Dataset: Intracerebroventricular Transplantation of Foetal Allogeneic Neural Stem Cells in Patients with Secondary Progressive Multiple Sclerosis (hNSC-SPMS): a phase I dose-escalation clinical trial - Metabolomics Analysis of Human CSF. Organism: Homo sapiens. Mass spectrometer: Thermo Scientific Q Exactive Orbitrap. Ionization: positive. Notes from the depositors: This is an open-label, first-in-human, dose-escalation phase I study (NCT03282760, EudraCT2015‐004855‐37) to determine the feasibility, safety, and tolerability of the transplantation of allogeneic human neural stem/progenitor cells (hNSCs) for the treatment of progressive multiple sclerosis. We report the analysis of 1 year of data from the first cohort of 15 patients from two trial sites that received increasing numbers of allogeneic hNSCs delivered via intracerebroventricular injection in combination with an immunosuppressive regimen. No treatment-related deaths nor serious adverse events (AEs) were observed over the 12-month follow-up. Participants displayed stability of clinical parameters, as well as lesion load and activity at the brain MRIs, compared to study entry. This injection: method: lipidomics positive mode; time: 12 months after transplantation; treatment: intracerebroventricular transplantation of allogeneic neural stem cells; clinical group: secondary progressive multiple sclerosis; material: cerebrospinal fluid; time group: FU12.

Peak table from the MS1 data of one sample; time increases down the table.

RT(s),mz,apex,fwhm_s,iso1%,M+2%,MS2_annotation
47,415.2108,2.3e7,8,27,4,
47,453.1667,9.8e6,9,27,6,
47,432.2375,4.2e6,8,25,4,
47,867.3700,1.2e6,6,52,20,
47,281.1380,8.2e5,8,18,-,
47,851.3960,7.0e5,6,51,14,
48,473.2640,2.6e7,10,29,5,
48,460.2687,1.6e6,8,32,5,
48,502.3156,7.3e5,8,33,5,
48,446.2529,3.2e5,8,27,-,
53,165.0508,8.0e5,75,-,-,
55,225.1081,5.0e5,65,-,-,
65,181.0283,3.6e5,78,-,-,
70,337.0745,1.1e7,6,21,13,
70,315.0925,3.4e6,7,-,-,
70,332.1191,1.9e6,7,-,-,
70,353.0485,1.2e6,10,21,-,
70,316.0919,6.6e5,7,-,-,
70,317.0893,5.4e5,7,11,-,
70,333.1184,3.8e5,9,-,-,
70,397.0830,3.3e5,6,31,22,
72,223.0634,6.8e7,7,-,-,
72,224.0624,8.7e6,7,9,7,
72,225.0601,6.9e6,7,3,4,
72,227.0218,5.1e6,7,-,-,
72,248.0586,4.8e6,6,2,9,
72,229.0012,2.9e6,6,-,-,
72,252.0171,1.7e6,7,-,-,
72,227.0393,1.5e6,7,-,-,
72,269.0688,1.3e6,7,-,-,
72,267.0895,1.0e6,9,-,-,
72,289.0587,8.9e5,7,-,-,
72,271.0480,6.8e5,7,-,-,
72,285.1172,5.9e5,7,-,-,
72,266.0691,5.5e5,7,-,-,
72,249.0572,5.3e5,6,-,-,
72,229.0187,4.6e5,7,-,-,
72,230.0004,3.9e5,6,-,-,
72,268.9779,3.7e5,7,-,-,
72,331.1054,3.2e5,11,-,-,
72,230.9806,3.1e5,7,-,-,
72,252.0347,2.9e5,7,-,-,
73,297.0821,6.2e7,7,23,14,
73,389.1111,4.0e7,6,31,17,
73,371.1007,3.2e7,6,30,18,
73,299.0614,3.1e7,7,-,-,
73,411.0930,2.6e7,6,31,17,
73,281.0505,1.6e7,5,-,-,
73,225.0426,1.5e7,7,-,-,
73,341.1082,1.3e7,7,21,12,
73,209.1022,8.7e6,6,6,7,
73,355.0693,8.4e6,6,27,16,
73,322.0773,7.1e6,6,-,-,
73,300.0608,6.2e6,7,-,-,
73,283.1208,5.4e6,7,-,-,
73,427.0671,4.8e6,7,31,24,
73,149.0447,4.5e6,5,5,7,
73,301.0579,4.1e6,7,-,-,
73,167.0553,4.0e6,6,4,6,
73,211.0814,3.5e6,6,5,7,
73,250.0378,3.3e6,7,-,-,
73,190.0712,3.0e6,5,6,7,
73,282.0495,2.8e6,5,9,13,
73,264.0899,2.5e6,7,-,-,
73,191.0916,2.5e6,5,9,7,
73,151.0240,2.4e6,5,-,-,
73,285.1001,2.4e6,7,-,-,
73,283.0473,2.1e6,5,-,-,
73,226.0418,2.0e6,7,8,7,
73,406.1378,2.0e6,6,27,16,
73,169.0345,1.8e6,5,-,-,
73,207.0314,1.7e6,7,-,-,
73,192.0504,1.7e6,5,-,-,
73,283.0302,1.7e6,7,-,-,
73,287.0794,1.5e6,7,-,-,
73,251.1490,1.4e6,6,7,-,
73,323.0766,1.4e6,5,-,-,
73,434.1690,1.3e6,6,29,17,
73,338.1085,1.2e6,6,21,13,
73,324.0738,9.8e5,6,19,-,
73,193.0710,7.2e5,5,-,-,
73,228.0209,7.0e5,6,6,-,
73,210.1017,7.0e5,6,10,-,
73,359.1187,6.1e5,7,26,16,
73,284.1207,5.6e5,9,12,-,
73,302.0570,5.3e5,7,-,-,
73,420.1533,5.1e5,6,26,14,
73,150.0443,4.7e5,5,-,-,
73,251.0366,4.2e5,6,-,-,
73,393.1048,4.0e5,6,-,-,
73,213.0607,3.8e5,6,-,-,
73,357.1394,3.7e5,6,30,-,
73,375.0935,3.7e5,6,20,-,
73,171.0137,3.7e5,5,-,-,
73,168.0548,3.7e5,6,-,-,
73,471.1017,3.7e5,5,-,-,
73,433.0752,3.7e5,6,33,-,
73,285.0094,3.6e5,7,-,-,
73,174.0400,3.6e5,5,-,-,
73,212.0807,3.2e5,6,-,-,
73,265.0886,3.2e5,7,-,-,
73,179.8775,3.2e5,7,-,-,
73,343.0887,3.0e5,7,-,-,
73,415.0862,2.9e5,6,-,-,
74,408.1170,1.2e6,6,30,17,
74,391.0903,9.1e5,9,25,18,
74,359.0279,3.5e5,7,26,-,
75,355.2837,1.1e6,11,-,-,
75,395.2762,5.9e5,7,18,-,
75,433.1374,3.4e5,5,39,22,
77,184.0817,1.5e6,121,12,-,
89,325.2346,6.5e5,5,-,-,
89,405.1061,3.5e5,5,-,-,
89,285.2421,3.4e5,6,-,-,
93,463.1298,1.1e8,6,42,24,C23H22F3N2O3S+
93,445.1193,6.2e7,6,40,22,
93,480.1565,3.0e7,6,40,24,
93,485.1118,2.2e7,6,38,23,
93,429.0881,7.6e6,6,34,19,
93,501.0857,5.0e6,6,38,32,
93,241.0738,3.1e6,6,-,-,
93,521.1830,3.0e6,7,46,25,
93,508.1879,3.0e6,6,39,-,
93,467.1234,2.3e6,7,24,-,
93,449.1143,1.1e6,6,23,-,
93,462.1460,9.8e5,5,-,-,
93,168.0548,9.2e5,9,-,-,
93,494.1722,8.0e5,10,-,-,
93,373.0793,5.4e5,10,22,-,
93,507.0949,4.9e5,5,32,27,
93,489.1060,4.5e5,5,33,-,
93,242.0727,4.4e5,5,-,-,
93,495.1721,4.3e5,5,-,-,
93,147.0657,4.2e5,7,-,-,
93,489.1451,3.6e5,7,40,-,
93,243.0708,3.3e5,5,-,-,
94,371.1007,1.2e8,9,33,18,
94,297.0820,1.1e8,9,23,14,
94,223.0633,9.8e7,9,2,10,
94,299.0613,5.2e7,9,-,-,
94,281.0505,2.9e7,7,-,-,
94,355.0693,2.5e7,9,25,16,
94,341.1082,2.2e7,10,21,11,
94,225.0426,2.0e7,9,-,-,
94,209.1021,1.7e7,9,6,7,
94,224.0623,1.2e7,9,8,7,
94,322.0772,1.1e7,9,-,-,
94,300.0607,9.9e6,9,-,-,
94,149.0447,8.9e6,7,4,6,
94,167.0552,7.6e6,7,5,7,
94,283.1208,7.2e6,10,-,-,
94,301.0579,6.5e6,9,-,-,
94,227.0218,6.5e6,9,-,-,
94,248.0585,5.9e6,7,3,11,
94,191.0915,5.9e6,7,7,7,
94,282.0495,5.5e6,7,7,9,
94,190.0712,5.2e6,7,5,8,
94,283.0473,4.0e6,7,-,-,
94,151.0240,3.7e6,9,3,8,
94,250.0378,3.6e6,9,-,-,
94,251.1490,3.3e6,10,8,7,
94,229.0011,3.2e6,9,-,-,
94,207.0314,3.0e6,7,4,10,
94,264.0898,2.8e6,10,4,9,
94,169.0345,2.7e6,9,3,6,
94,226.0417,2.6e6,9,7,6,
94,283.0302,2.5e6,9,-,-,
94,192.0504,2.4e6,6,5,6,
94,323.0765,2.1e6,7,-,-,
94,252.0170,2.0e6,7,-,-,
94,287.0793,1.9e6,10,-,-,
94,227.0393,1.9e6,7,-,-,
94,338.1085,1.9e6,9,19,17,
94,324.0738,1.6e6,7,21,-,
94,269.0688,1.5e6,10,-,-,
94,210.1016,1.5e6,9,12,6,
94,193.0709,1.3e6,6,7,10,
94,375.0932,1.2e6,7,19,-,
94,289.0586,1.1e6,9,12,12,
94,228.0209,9.1e5,7,10,-,
94,302.0568,9.1e5,9,-,-,
94,357.1394,8.9e5,10,25,16,
94,271.0479,8.6e5,9,-,-,
94,150.0443,8.5e5,7,-,-,
94,284.1206,8.5e5,10,13,-,
94,249.0571,7.2e5,9,10,-,
94,285.0094,6.9e5,7,-,-,
94,266.9977,6.8e5,7,-,-,
94,266.0690,6.5e5,7,-,-,
94,268.9779,5.9e5,9,-,-,
94,229.0187,5.9e5,9,-,-,
94,343.0891,5.8e5,9,-,-,
94,174.0400,5.7e5,7,-,-,
94,192.0910,5.7e5,6,-,-,
94,179.8774,5.7e5,9,-,-,
94,251.0365,5.7e5,6,-,-,
94,230.0004,4.9e5,9,-,-,
94,267.0341,4.8e5,7,-,-,
94,284.0289,4.7e5,9,-,-,
94,212.0807,4.7e5,10,-,-,
